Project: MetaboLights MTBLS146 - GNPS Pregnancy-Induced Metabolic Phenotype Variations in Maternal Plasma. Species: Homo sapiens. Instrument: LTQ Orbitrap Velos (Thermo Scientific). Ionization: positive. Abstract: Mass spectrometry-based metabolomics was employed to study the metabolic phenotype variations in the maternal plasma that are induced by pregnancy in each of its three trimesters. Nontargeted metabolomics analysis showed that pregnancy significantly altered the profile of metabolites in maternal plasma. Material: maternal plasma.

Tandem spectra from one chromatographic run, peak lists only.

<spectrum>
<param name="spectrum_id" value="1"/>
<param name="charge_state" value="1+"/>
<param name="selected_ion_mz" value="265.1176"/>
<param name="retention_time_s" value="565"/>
<mz>136.1157 147.1236 219.1315 223.0749 237.0805 247.2835</mz>
<intensity>55 118 112 46 55 999</intensity>
</spectrum>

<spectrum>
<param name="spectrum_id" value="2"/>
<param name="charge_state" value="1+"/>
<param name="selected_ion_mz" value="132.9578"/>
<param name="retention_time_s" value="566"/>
<mz>86.0759 87.0555 88.1239 89.0164 101.0615 105.0813 115.1201</mz>
<intensity>91 108 51 999 575 164 39</intensity>
</spectrum>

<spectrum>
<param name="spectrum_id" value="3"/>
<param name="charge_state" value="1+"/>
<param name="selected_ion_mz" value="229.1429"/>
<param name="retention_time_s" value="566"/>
<mz>111.1032 129.1019 141.1390 147.1078 183.1466 185.0911 193.1420 197.0360 211.1777</mz>
<intensity>74 394 39 428 31 31 130 86 999</intensity>
</spectrum>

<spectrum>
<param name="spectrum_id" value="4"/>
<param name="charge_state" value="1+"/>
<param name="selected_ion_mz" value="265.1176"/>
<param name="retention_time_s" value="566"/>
<mz>136.1503 147.1451 219.1675 223.1090 237.0919 247.2885</mz>
<intensity>64 134 125 47 62 999</intensity>
</spectrum>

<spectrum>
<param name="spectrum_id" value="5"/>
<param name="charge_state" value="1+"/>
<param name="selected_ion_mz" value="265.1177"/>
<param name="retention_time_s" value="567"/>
<mz>84.0816 129.1519 136.1428 147.1116 219.1235 223.0348 237.0327 247.1925</mz>
<intensity>43 288 63 132 119 62 66 999</intensity>
</spectrum>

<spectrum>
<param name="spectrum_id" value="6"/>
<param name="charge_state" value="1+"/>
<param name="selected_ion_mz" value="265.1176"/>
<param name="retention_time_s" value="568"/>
<mz>129.1636 136.1270 147.1448 219.1298 223.0734 237.0920 247.2173</mz>
<intensity>274 60 118 117 61 79 999</intensity>
</spectrum>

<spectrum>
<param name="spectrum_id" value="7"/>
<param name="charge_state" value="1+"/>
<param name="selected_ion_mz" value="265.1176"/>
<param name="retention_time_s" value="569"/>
<mz>136.1059 147.1410 219.1255 220.1337 223.0999 237.0504 247.2216</mz>
<intensity>60 120 139 32 73 83 999</intensity>
</spectrum>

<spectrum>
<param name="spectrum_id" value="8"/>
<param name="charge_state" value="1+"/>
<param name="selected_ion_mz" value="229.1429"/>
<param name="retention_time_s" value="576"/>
<mz>111.1180 129.1021 141.1177 147.1100 181.1431 193.1464 197.0222 211.1395</mz>
<intensity>80 378 49 451 123 130 58 999</intensity>
</spectrum>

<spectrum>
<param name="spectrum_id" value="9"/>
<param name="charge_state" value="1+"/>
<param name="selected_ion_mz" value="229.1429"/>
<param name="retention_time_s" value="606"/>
<mz>111.0891 129.1019 141.0993 147.0515 183.1123 185.0684 193.0833 197.0841 201.0232 211.1154</mz>
<intensity>74 391 43 413 31 38 94 69 51 999</intensity>
</spectrum>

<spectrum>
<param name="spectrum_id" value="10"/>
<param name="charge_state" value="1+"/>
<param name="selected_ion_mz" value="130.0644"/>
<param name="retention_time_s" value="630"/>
<mz>74.0480 84.0746 85.1042 86.0825 86.9978 99.0797 102.0714 103.0965</mz>
<intensity>171 999 89 145 307 47 275 43</intensity>
</spectrum>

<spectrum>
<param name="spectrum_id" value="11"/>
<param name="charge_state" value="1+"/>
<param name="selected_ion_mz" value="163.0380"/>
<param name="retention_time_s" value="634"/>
<mz>89.0733 107.0623 121.1486 131.0449 133.0396 134.0677 135.0494 145.1489 149.0560</mz>
<intensity>34 98 53 155 999 45 191 53 65</intensity>
</spectrum>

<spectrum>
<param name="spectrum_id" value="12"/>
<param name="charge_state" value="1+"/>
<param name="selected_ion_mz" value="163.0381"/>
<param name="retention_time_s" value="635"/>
<mz>107.0976 121.0959 131.0174 133.0574 134.0583 135.0767 145.1772 149.1181</mz>
<intensity>95 57 121 999 81 207 40 101</intensity>
</spectrum>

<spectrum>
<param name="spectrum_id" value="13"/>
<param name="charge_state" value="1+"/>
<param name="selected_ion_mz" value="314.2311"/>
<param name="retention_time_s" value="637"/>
<mz>135.1702 153.1514 255.2330</mz>
<intensity>125 206 999</intensity>
</spectrum>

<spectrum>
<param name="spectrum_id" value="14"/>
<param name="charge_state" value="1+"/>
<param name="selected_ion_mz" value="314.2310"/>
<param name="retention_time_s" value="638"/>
<mz>135.1652 153.1567 171.1501 255.2336</mz>
<intensity>130 197 30 999</intensity>
</spectrum>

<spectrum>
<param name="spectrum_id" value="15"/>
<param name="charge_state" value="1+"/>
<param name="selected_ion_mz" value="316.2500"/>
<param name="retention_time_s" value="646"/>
<mz>155.1454 255.2039 256.2237 257.2229</mz>
<intensity>217 30 113 999</intensity>
</spectrum>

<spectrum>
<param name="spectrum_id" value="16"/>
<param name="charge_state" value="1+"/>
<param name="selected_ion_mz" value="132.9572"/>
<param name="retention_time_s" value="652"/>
<mz>87.0910 88.1009 88.9550 101.0050 105.1217</mz>
<intensity>87 77 739 637 999</intensity>
</spectrum>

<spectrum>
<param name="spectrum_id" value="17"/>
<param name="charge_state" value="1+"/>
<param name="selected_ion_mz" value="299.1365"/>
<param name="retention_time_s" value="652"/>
<mz>226.1532 239.1824 240.1839 254.1783 255.2321 257.2138 271.2277 272.2314 282.1834 284.1659</mz>
<intensity>145 204 241 169 201 192 999 138 169 263</intensity>
</spectrum>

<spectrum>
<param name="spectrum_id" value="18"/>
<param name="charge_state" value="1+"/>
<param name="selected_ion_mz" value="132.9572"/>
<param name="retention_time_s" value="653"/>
<mz>87.0949 88.9724 101.0201 105.0967</mz>
<intensity>66 757 709 999</intensity>
</spectrum>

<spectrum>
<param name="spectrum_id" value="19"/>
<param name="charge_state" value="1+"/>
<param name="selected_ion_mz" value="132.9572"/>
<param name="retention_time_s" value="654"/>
<mz>86.1050 87.0400 88.0156 89.0039 101.0484 105.1170 106.0945</mz>
<intensity>49 83 45 674 495 999 31</intensity>
</spectrum>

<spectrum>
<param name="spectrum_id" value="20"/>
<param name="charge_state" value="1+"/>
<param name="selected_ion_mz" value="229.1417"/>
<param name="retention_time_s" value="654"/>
<mz>83.0807 129.1032 141.1508 147.0197 183.1542 187.1429 193.0800 197.0942 201.1714 211.1353</mz>
<intensity>48 343 45 371 53 69 112 102 72 999</intensity>
</spectrum>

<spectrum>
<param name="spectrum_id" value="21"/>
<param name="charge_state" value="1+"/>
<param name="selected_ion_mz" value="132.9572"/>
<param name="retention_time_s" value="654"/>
<mz>88.9854 91.0627 101.0490 105.1052</mz>
<intensity>730 57 644 999</intensity>
</spectrum>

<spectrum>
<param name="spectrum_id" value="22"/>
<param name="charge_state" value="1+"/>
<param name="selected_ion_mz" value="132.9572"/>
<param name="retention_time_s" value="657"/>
<mz>86.1054 88.0896 88.9949 91.0988 101.0229 105.1414</mz>
<intensity>40 52 605 44 514 999</intensity>
</spectrum>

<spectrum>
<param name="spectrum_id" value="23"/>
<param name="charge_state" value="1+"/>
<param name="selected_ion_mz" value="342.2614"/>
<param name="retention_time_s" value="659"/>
<mz>144.1256 163.1526 181.1411 283.2653 324.2807</mz>
<intensity>33 153 217 999 38</intensity>
</spectrum>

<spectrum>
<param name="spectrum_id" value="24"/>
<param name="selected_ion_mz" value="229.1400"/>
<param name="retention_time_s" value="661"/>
<mz>111.0918 129.0772 141.1311 147.0608 169.1703 193.1309 197.0060 201.1334 211.0974 212.1793</mz>
<intensity>80 369 47 450 44 96 126 76 999 104</intensity>
</spectrum>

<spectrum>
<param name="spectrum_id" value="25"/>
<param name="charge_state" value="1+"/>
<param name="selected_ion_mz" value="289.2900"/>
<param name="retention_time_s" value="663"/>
<mz>102.1118 106.1299 107.0943 271.3271</mz>
<intensity>78 999 60 140</intensity>
</spectrum>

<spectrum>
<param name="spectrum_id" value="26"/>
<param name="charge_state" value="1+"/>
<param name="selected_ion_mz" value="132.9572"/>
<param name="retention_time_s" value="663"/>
<mz>87.0562 88.0353 88.9531 100.9869 105.0858</mz>
<intensity>45 50 589 461 999</intensity>
</spectrum>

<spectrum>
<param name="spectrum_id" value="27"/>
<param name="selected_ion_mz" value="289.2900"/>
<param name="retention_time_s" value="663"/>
<mz>89.1201 107.1363 271.3355</mz>
<intensity>75 236 999</intensity>
</spectrum>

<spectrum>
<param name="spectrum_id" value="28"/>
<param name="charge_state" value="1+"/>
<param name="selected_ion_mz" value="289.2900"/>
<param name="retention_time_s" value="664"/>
<mz>88.1426 102.1538 106.1405 107.1378 244.3417 270.3966 271.3690</mz>
<intensity>185 102 486 37 72 999 163</intensity>
</spectrum>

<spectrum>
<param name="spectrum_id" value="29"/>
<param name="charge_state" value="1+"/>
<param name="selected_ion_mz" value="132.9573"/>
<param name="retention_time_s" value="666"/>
<mz>87.0740 88.0168 88.9646 90.0220 91.0886 93.1086 101.0342 105.0795</mz>
<intensity>72 70 797 44 84 42 573 999</intensity>
</spectrum>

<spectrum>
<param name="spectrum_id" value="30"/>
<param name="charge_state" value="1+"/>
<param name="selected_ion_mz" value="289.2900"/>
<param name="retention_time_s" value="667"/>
<mz>88.1209 102.1253 106.1465 107.1020</mz>
<intensity>414 212 999 76</intensity>
</spectrum>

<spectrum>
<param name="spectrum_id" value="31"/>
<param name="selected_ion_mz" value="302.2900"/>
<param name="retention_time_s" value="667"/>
<mz>103.1266 104.1250 131.1732 132.1198 173.1478 183.1843 201.1779 202.1874 246.2841 285.2751</mz>
<intensity>80 176 123 515 88 162 703 310 109 999</intensity>
</spectrum>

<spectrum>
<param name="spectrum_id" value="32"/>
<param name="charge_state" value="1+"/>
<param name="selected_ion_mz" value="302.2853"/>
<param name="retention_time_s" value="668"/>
<mz>104.0982 131.1007 132.1119 158.1358 173.1588 183.1577 201.1714 202.1741 246.2597 285.2755</mz>
<intensity>216 173 716 91 92 170 865 335 135 999</intensity>
</spectrum>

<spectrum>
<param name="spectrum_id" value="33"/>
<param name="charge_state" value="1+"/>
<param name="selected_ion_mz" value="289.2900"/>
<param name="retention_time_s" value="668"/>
<mz>88.1346 102.1454 106.1354 107.1358 244.3148 270.3754 271.3826</mz>
<intensity>209 103 537 34 80 999 164</intensity>
</spectrum>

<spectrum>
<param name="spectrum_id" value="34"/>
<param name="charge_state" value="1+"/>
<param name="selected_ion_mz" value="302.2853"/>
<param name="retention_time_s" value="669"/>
<mz>103.1364 104.1089 131.1517 132.1117 158.1493 183.1619 201.1827 202.1498 246.2656 285.2586</mz>
<intensity>114 260 194 788 115 198 928 375 172 999</intensity>
</spectrum>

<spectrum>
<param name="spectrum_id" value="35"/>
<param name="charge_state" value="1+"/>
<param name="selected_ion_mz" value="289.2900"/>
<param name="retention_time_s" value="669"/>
<mz>88.1349 102.1542 106.1272 107.1316 244.3205 270.3865 271.3512</mz>
<intensity>203 103 511 38 75 999 149</intensity>
</spectrum>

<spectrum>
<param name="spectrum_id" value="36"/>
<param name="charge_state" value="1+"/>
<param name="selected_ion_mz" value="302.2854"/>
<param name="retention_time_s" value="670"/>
<mz>104.0678 131.0873 132.0821 158.1569 173.1366 183.1496 201.1404 202.1619 246.2864 285.1082</mz>
<intensity>217 158 666 85 84 152 743 322 113 999</intensity>
</spectrum>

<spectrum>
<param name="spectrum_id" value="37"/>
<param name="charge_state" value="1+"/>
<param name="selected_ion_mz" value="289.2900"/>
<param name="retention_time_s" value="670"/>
<mz>106.1432</mz>
<intensity>999</intensity>
</spectrum>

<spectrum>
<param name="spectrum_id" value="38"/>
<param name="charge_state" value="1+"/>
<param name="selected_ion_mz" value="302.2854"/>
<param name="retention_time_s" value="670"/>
<mz>103.0762 104.0867 131.1264 132.1010 173.1320 183.1513 201.1449 202.1399 246.2612 285.2769</mz>
<intensity>122 286 226 883 133 212 999 451 173 996</intensity>
</spectrum>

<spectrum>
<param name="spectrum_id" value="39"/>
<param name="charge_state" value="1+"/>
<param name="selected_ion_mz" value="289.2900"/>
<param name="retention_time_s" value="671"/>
<mz>88.1470 102.1892 106.1308 107.1247 244.3553 270.3911 271.3594</mz>
<intensity>203 94 506 32 71 999 146</intensity>
</spectrum>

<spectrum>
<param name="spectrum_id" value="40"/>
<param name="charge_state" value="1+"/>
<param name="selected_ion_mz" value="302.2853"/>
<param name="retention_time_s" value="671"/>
<mz>104.1121 131.1254 132.1349 158.1907 173.1283 183.1518 201.1637 202.1641 246.2642 285.2552</mz>
<intensity>310 191 903 117 143 224 999 426 166 933</intensity>
</spectrum>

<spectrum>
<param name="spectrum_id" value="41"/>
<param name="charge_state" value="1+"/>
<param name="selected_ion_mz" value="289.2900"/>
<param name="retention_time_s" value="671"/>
<mz>88.1208 89.1047 102.1369 106.1333 107.1107 245.2900</mz>
<intensity>401 43 198 999 101 36</intensity>
</spectrum>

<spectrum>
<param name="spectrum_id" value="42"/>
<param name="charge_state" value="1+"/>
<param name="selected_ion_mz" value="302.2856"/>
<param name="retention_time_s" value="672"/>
<mz>104.0815 131.1324 132.1117 158.1653 173.1433 183.1582 201.1584 202.1375 246.2496 285.2408</mz>
<intensity>252 197 779 100 113 193 999 404 155 817</intensity>
</spectrum>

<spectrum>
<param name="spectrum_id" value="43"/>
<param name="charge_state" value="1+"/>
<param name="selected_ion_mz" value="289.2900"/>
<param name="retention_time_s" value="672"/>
<mz>89.1240 103.1348 132.1665 227.2800 243.2906 257.2830 259.2151 261.2180 272.2736 287.2918</mz>
<intensity>999 493 48 252 156 198 59 48 195 49</intensity>
</spectrum>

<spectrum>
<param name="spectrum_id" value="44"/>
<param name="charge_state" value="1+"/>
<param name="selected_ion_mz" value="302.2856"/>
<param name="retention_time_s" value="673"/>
<mz>103.1097 104.1258 131.1332 132.1092 158.1879 173.1936 183.1943 201.1682 202.1469 285.3071</mz>
<intensity>97 297 182 792 119 133 221 999 395 800</intensity>
</spectrum>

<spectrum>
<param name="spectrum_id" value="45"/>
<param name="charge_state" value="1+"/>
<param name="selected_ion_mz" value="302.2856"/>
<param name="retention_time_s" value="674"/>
<mz>104.1232 131.1362 132.1256 158.1712 173.1562 183.1767 201.1905 202.1574 284.2907 285.2736</mz>
<intensity>288 185 860 119 126 207 999 403 111 670</intensity>
</spectrum>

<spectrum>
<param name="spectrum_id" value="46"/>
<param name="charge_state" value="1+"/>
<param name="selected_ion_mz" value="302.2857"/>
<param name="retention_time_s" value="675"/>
<mz>104.1059 131.1265 132.1098 158.1503 173.1432 183.1537 201.1644 202.1493 246.2861 285.2487</mz>
<intensity>291 194 812 133 154 216 999 388 182 610</intensity>
</spectrum>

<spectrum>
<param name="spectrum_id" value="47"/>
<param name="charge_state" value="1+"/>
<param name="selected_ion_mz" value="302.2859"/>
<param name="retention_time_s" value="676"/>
<mz>104.1180 131.1550 132.1286 158.1696 173.1436 183.1542 201.1551 202.1659 246.2730 285.2822</mz>
<intensity>297 208 862 130 126 237 999 470 155 605</intensity>
</spectrum>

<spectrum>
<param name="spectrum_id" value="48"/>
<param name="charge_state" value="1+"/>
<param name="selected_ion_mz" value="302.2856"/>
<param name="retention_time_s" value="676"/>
<mz>104.0828 131.1282 132.1072 158.1760 173.1573 183.1651 201.1273 202.1508 246.2705 285.2600</mz>
<intensity>312 221 883 146 123 215 999 406 168 526</intensity>
</spectrum>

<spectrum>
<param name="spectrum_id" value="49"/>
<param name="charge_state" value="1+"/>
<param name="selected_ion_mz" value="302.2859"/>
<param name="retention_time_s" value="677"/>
<mz>103.1060 104.1028 131.1419 132.1365 158.1536 183.1605 201.1779 202.1703 246.2751 285.2867</mz>
<intensity>127 295 200 841 128 227 999 412 173 468</intensity>
</spectrum>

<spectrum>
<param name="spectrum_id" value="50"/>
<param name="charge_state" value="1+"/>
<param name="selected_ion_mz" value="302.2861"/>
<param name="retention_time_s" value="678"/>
<mz>104.1141 131.1258 132.1325 158.1586 173.1530 183.1846 201.1508 202.1565 246.2754 285.2963</mz>
<intensity>318 215 913 124 148 225 999 429 181 402</intensity>
</spectrum>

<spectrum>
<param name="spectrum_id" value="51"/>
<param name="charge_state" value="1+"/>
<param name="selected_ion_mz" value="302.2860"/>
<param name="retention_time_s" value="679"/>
<mz>104.0977 131.1021 132.0784 158.1486 173.1526 183.1135 201.1351 202.1414 246.2637 285.2334</mz>
<intensity>297 214 867 142 144 216 999 437 171 373</intensity>
</spectrum>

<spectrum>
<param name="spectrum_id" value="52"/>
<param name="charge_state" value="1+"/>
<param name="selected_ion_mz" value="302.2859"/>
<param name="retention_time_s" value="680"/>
<mz>103.1236 104.0883 131.1348 132.1002 158.1400 183.1714 201.1491 202.1422 246.2807 285.2786</mz>
<intensity>139 339 252 902 156 214 999 439 153 326</intensity>
</spectrum>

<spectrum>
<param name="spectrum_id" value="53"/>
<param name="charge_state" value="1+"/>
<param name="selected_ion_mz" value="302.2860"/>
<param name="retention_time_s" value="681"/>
<mz>103.0907 104.0831 131.0894 132.0974 158.1310 183.1357 201.1192 202.1394 246.2379 285.2764</mz>
<intensity>145 358 253 999 146 207 950 427 161 226</intensity>
</spectrum>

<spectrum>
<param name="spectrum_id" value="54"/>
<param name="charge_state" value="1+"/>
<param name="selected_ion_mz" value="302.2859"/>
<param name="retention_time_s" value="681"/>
<mz>103.1250 104.1042 131.1197 132.1177 158.1713 176.1738 183.1936 201.1671 202.1601 246.2822</mz>
<intensity>152 344 267 999 176 117 200 836 380 135</intensity>
</spectrum>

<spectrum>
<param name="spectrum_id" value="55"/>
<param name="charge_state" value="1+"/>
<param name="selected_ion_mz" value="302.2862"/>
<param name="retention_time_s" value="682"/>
<mz>103.1297 104.1188 131.1258 132.1086 158.1533 176.1441 183.1758 201.1715 202.1874 284.3472</mz>
<intensity>143 332 280 999 152 124 182 728 349 141</intensity>
</spectrum>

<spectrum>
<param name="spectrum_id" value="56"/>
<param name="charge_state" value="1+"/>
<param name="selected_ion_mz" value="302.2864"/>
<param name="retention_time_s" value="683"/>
<mz>103.0924 104.0864 131.1148 132.1109 158.1497 183.1378 201.1396 202.1850 246.2830 284.3333</mz>
<intensity>126 325 267 999 163 168 771 382 134 212</intensity>
</spectrum>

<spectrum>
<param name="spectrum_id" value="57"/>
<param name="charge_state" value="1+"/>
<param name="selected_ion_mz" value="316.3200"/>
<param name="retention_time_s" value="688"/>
<mz>102.1369 106.1307 146.1419 158.1496 215.1982 257.3194 271.1712 273.1753 284.2088 299.3451</mz>
<intensity>292 999 132 60 70 51 119 84 57 345</intensity>
</spectrum>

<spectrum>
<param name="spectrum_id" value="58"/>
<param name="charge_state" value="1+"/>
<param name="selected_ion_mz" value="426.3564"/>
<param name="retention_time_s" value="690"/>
<mz>157.0590 227.2080 241.2260 255.2278 265.3223 269.2322 283.2646 297.3054 311.3058 367.4106</mz>
<intensity>142 110 150 274 549 295 389 300 321 999</intensity>
</spectrum>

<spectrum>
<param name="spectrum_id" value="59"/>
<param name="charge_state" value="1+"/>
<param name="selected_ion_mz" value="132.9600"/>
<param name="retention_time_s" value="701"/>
<mz>87.0983 89.0342 101.0717 105.1051</mz>
<intensity>90 770 999 231</intensity>
</spectrum>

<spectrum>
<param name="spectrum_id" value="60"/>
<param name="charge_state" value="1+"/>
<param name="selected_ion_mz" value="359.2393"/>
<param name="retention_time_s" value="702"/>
<mz>185.1210 285.2086 299.0765 303.1219 313.1935 314.3188 315.2510 327.3315 329.3068 341.3653</mz>
<intensity>236 85 999 160 166 78 142 330 92 532</intensity>
</spectrum>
